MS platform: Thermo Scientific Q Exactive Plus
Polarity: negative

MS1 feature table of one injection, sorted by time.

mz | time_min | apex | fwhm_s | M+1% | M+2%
315.1453 | 0.91 | 2.1e5 | 6 | - | -
186.0774 | 0.91 | 2.0e5 | 6 | - | -
261.0077 | 0.91 | 1.8e5 | 11 | - | -
154.0623 | 0.91 | 1.7e5 | 6 | - | -
254.0672 | 0.91 | 1.7e5 | 6 | - | -
224.0566 | 0.91 | 1.5e5 | 4 | - | -
262.0394 | 0.91 | 1.4e5 | 5 | - | -
354.1408 | 0.91 | 1.2e5 | 3 | - | -
139.0401 | 0.91 | 1.2e5 | 4 | - | -
130.9577 | 0.91 | 1.1e5 | 8 | - | -
228.0516 | 0.91 | 1.1e5 | 7 | - | -
328.1516 | 0.91 | 9.6e4 | 5 | - | -
220.0287 | 0.91 | 9.3e4 | 5 | - | -
183.0300 | 0.93 | 4.7e5 | 8 | - | -
147.0664 | 0.93 | 4.1e5 | 6 | - | -
138.0198 | 0.93 | 3.6e5 | 9 | - | -
188.0930 | 0.93 | 3.4e5 | 6 | - | -
122.0248 | 0.93 | 3.3e5 | 7 | - | -
533.1304 | 0.93 | 3.0e5 | 8 | 34 | -
214.0490 | 0.93 | 2.1e5 | 5 | - | -
125.0357 | 0.93 | 1.8e5 | 8 | - | -
211.0727 | 0.93 | 1.7e5 | 6 | - | -
215.1402 | 0.93 | 1.5e5 | 5 | - | -
453.1453 | 0.93 | 1.3e5 | 6 | - | -
253.1197 | 0.93 | 1.3e5 | 8 | - | -
199.0614 | 0.93 | 1.2e5 | 6 | - | -
339.0409 | 0.93 | 1.2e5 | 6 | - | -
277.1195 | 0.93 | 1.0e5 | 7 | - | -
110.0247 | 0.93 | 9.8e4 | 9 | - | -
271.0826 | 0.93 | 9.0e4 | 6 | - | -
239.0677 | 0.94 | 5.8e5 | 7 | - | -
287.0887 | 0.94 | 4.4e5 | 9 | - | -
253.0833 | 0.94 | 3.2e5 | 8 | - | -
157.0507 | 0.94 | 3.0e5 | 8 | - | -
184.0617 | 0.94 | 2.6e5 | 7 | - | -
241.0833 | 0.94 | 2.5e5 | 9 | - | -
316.1514 | 0.94 | 1.5e5 | 9 | - | -
243.0512 | 0.94 | 1.3e5 | 9 | - | -
197.0457 | 0.94 | 1.3e5 | 8 | - | -
173.0821 | 0.94 | 1.2e5 | 10 | - | -
241.0357 | 0.94 | 9.3e4 | 5 | - | -
288.0727 | 0.95 | 6.6e5 | 7 | 12 | -
169.0144 | 0.95 | 6.5e5 | 9 | 8 | -
135.0452 | 0.95 | 1.8e5 | 9 | - | -
225.0882 | 0.95 | 1.2e5 | 7 | - | -
212.0567 | 0.95 | 1.1e5 | 7 | - | -
198.9653 | 0.95 | 1.1e5 | 5 | - | -
145.0508 | 0.95 | 9.7e4 | 10 | - | -
259.1301 | 0.96 | 3.2e5 | 8 | 14 | -
153.0323 | 0.96 | 1.6e5 | 7 | - | -
179.0386 | 0.96 | 1.1e5 | 8 | - | -
218.0130 | 0.96 | 1.1e5 | 7 | - | -
255.0513 | 0.96 | 1.0e5 | 8 | - | -
298.0394 | 0.96 | 9.4e4 | 6 | - | -
103.0401 | 0.99 | 1.9e5 | 10 | - | -
167.0351 | 0.99 | 1.6e5 | 8 | - | -
207.0876 | 0.99 | 9.0e4 | 8 | - | -
218.1036 | 1.00 | 1.3e5 | 9 | - | -
458.5627 | 1.00 | 9.3e4 | 8 | - | -
248.0333 | 1.02 | 1.0e5 | 8 | - | -
88.9881 | 1.17 | 6.8e5 | 4 | - | -
207.9314 | 1.18 | 2.3e5 | 14 | - | -
235.9263 | 1.24 | 2.3e5 | 11 | 4 | -
262.0570 | 1.25 | 3.8e5 | 5 | 11 | -
175.0613 | 1.25 | 2.2e5 | 5 | - | -
151.0251 | 1.25 | 2.4e5 | 3 | - | -
295.0672 | 1.27 | 8.9e5 | 2 | - | -
515.1254 | 1.27 | 8.7e5 | 2 | 18 | -
229.0830 | 1.27 | 8.6e5 | 2 | - | -
119.0349 | 1.27 | 8.2e5 | 2 | - | -
323.0985 | 1.27 | 8.2e5 | 3 | 12 | -
204.0877 | 1.27 | 7.9e5 | 2 | - | -
88.0404 | 1.27 | 7.8e5 | 3 | - | -
260.0777 | 1.27 | 7.5e5 | 3 | - | -
306.0833 | 1.27 | 7.5e5 | 2 | - | -
319.1147 | 1.27 | 7.5e5 | 3 | - | -
218.0671 | 1.27 | 7.5e5 | 2 | - | -
203.0683 | 1.27 | 7.3e5 | 3 | - | -
111.0087 | 1.27 | 7.1e5 | 2 | - | -
292.1040 | 1.27 | 7.1e5 | 3 | - | -
493.1675 | 1.27 | 6.9e5 | 2 | - | -
350.1094 | 1.27 | 6.8e5 | 2 | - | -
159.0300 | 1.27 | 6.6e5 | 2 | - | -
201.0406 | 1.27 | 6.4e5 | 2 | - | -
289.0679 | 1.27 | 6.4e5 | 2 | - | -
137.0357 | 1.27 | 6.0e5 | 3 | - | -
311.1362 | 1.27 | 6.0e5 | 2 | - | -
377.1203 | 1.27 | 5.9e5 | 2 | - | -
200.0566 | 1.27 | 5.7e5 | 2 | - | -
172.0617 | 1.27 | 5.7e5 | 4 | - | -
249.0253 | 1.27 | 5.6e5 | 2 | - | -
193.0718 | 1.27 | 5.3e5 | 3 | - | -
180.0337 | 1.27 | 5.1e5 | 2 | - | -
217.0354 | 1.27 | 5.1e5 | 2 | - | -
275.0887 | 1.27 | 4.9e5 | 3 | - | -
156.0303 | 1.27 | 4.8e5 | 2 | - | -
164.0579 | 1.27 | 4.6e5 | 2 | - | -
139.0514 | 1.27 | 4.6e5 | 3 | - | -
152.0353 | 1.27 | 4.6e5 | 2 | - | -
332.1100 | 1.27 | 4.5e5 | 3 | - | -
187.0726 | 1.27 | 4.5e5 | 2 | - | -
114.0560 | 1.27 | 4.4e5 | 3 | - | -
245.0780 | 1.27 | 4.4e5 | 3 | - | -
204.0514 | 1.27 | 4.3e5 | 2 | - | -
158.0459 | 1.27 | 4.3e5 | 2 | - | -
390.1156 | 1.27 | 4.2e5 | 2 | - | -
184.0728 | 1.27 | 4.2e5 | 3 | - | -
207.0510 | 1.27 | 4.2e5 | 3 | - | -
175.0725 | 1.27 | 4.2e5 | 2 | - | -
228.0992 | 1.27 | 4.0e5 | 2 | - | -
232.0464 | 1.27 | 4.0e5 | 2 | - | -
362.1205 | 1.27 | 3.9e5 | 4 | - | -
192.0337 | 1.27 | 3.9e5 | 2 | - | -
321.0493 | 1.27 | 3.9e5 | 2 | - | -
221.0303 | 1.27 | 3.8e5 | 2 | - | -
305.0881 | 1.27 | 3.7e5 | 3 | - | -
413.1305 | 1.27 | 3.6e5 | 3 | - | -
185.0568 | 1.27 | 3.6e5 | 2 | - | -
234.0621 | 1.27 | 3.5e5 | 3 | - | -
94.0298 | 1.27 | 3.4e5 | 2 | - | -
399.1508 | 1.27 | 3.4e5 | 3 | - | -
346.1256 | 1.27 | 3.4e5 | 3 | - | -
249.0615 | 1.27 | 3.4e5 | 3 | - | -
246.0620 | 1.27 | 3.3e5 | 2 | - | -
219.0511 | 1.27 | 3.3e5 | 3 | - | -
452.1409 | 1.27 | 3.3e5 | 2 | - | -
337.0783 | 1.27 | 3.2e5 | 3 | - | -
188.0929 | 1.27 | 3.1e5 | 2 | - | -
116.0717 | 1.27 | 3.1e5 | 6 | - | -
364.1251 | 1.27 | 3.0e5 | 2 | - | -
116.0539 | 1.27 | 3.0e5 | 3 | - | -
112.0403 | 1.27 | 3.0e5 | 3 | - | -
185.0457 | 1.27 | 2.9e5 | 2 | - | -
145.0618 | 1.27 | 2.9e5 | 3 | - | -
281.0879 | 1.27 | 2.9e5 | 3 | - | -
347.1097 | 1.27 | 2.8e5 | 2 | - | -
131.0462 | 1.27 | 2.8e5 | 3 | - | -
339.0933 | 1.27 | 2.8e5 | 3 | - | -
247.0936 | 1.27 | 2.8e5 | 3 | - | -
233.0667 | 1.27 | 2.7e5 | 3 | - | -
261.0728 | 1.27 | 2.7e5 | 3 | - | -
251.0773 | 1.27 | 2.7e5 | 3 | - | -
237.0617 | 1.27 | 2.7e5 | 3 | - | -
235.0460 | 1.27 | 2.7e5 | 2 | - | -
203.0199 | 1.27 | 2.7e5 | 2 | - | -
231.0624 | 1.27 | 2.7e5 | 2 | - | -
166.0146 | 1.27 | 2.6e5 | 2 | - | -
114.0196 | 1.27 | 2.6e5 | 3 | - | -
456.1738 | 1.27 | 2.6e5 | 2 | - | -
410.1305 | 1.27 | 2.5e5 | 2 | - | -
333.0946 | 1.27 | 2.5e5 | 2 | - | -
275.1251 | 1.27 | 2.4e5 | 2 | - | -
769.2845 | 1.27 | 2.4e5 | 2 | - | -
150.0395 | 1.27 | 2.4e5 | 2 | - | -
238.0723 | 1.27 | 2.3e5 | 3 | - | -
320.0650 | 1.27 | 2.3e5 | 2 | - | -
278.1248 | 1.27 | 2.3e5 | 2 | - | -
321.0833 | 1.27 | 2.2e5 | 3 | - | -
209.0125 | 1.27 | 2.2e5 | 2 | - | -
275.0775 | 1.27 | 2.2e5 | 2 | - | -
283.1037 | 1.27 | 2.2e5 | 3 | - | -
201.0883 | 1.27 | 2.2e5 | 3 | - | -
355.0888 | 1.27 | 2.1e5 | 3 | - | -
93.0457 | 1.27 | 2.1e5 | 2 | - | -
376.0996 | 1.27 | 2.1e5 | 3 | - | -
173.0569 | 1.27 | 2.1e5 | 3 | - | -
217.0830 | 1.27 | 2.1e5 | 3 | - | -
318.1306 | 1.27 | 2.0e5 | 3 | - | -
248.0237 | 1.27 | 2.0e5 | 3 | - | -
257.1146 | 1.27 | 2.0e5 | 2 | - | -
304.1152 | 1.27 | 2.0e5 | 3 | - | -
116.0352 | 1.27 | 2.0e5 | 4 | - | -
389.1314 | 1.27 | 2.0e5 | 3 | - | -
190.0722 | 1.27 | 2.0e5 | 3 | - | -
85.0294 | 1.27 | 2.0e5 | 2 | - | -
260.0412 | 1.27 | 2.0e5 | 2 | - | -
418.1465 | 1.27 | 2.0e5 | 2 | - | -
247.0461 | 1.27 | 2.0e5 | 2 | - | -
273.1095 | 1.27 | 2.0e5 | 2 | - | -
197.0091 | 1.27 | 1.9e5 | 3 | - | -
376.1358 | 1.27 | 1.9e5 | 2 | - | -
163.0250 | 1.27 | 1.9e5 | 3 | - | -
132.0666 | 1.27 | 1.9e5 | 2 | - | -
309.0830 | 1.27 | 1.9e5 | 3 | - | -
301.1043 | 1.27 | 1.8e5 | 3 | - | -
272.0778 | 1.27 | 1.8e5 | 3 | - | -
215.0563 | 1.27 | 1.8e5 | 7 | - | -
253.0930 | 1.27 | 1.8e5 | 4 | - | -
171.0776 | 1.27 | 1.7e5 | 3 | - | -
287.0524 | 1.27 | 1.7e5 | 2 | - | -
252.0741 | 1.27 | 1.7e5 | 2 | - | -
349.1253 | 1.27 | 1.7e5 | 2 | - | -
378.1049 | 1.27 | 1.7e5 | 2 | - | -
442.1568 | 1.27 | 1.7e5 | 2 | - | -
231.0513 | 1.27 | 1.7e5 | 3 | - | -
155.0099 | 1.27 | 1.7e5 | 3 | - | -
304.0681 | 1.27 | 1.7e5 | 3 | - | -
430.1219 | 1.27 | 1.7e5 | 2 | - | -
173.0456 | 1.27 | 1.6e5 | 3 | - | -
723.2194 | 1.27 | 1.6e5 | 2 | - | -
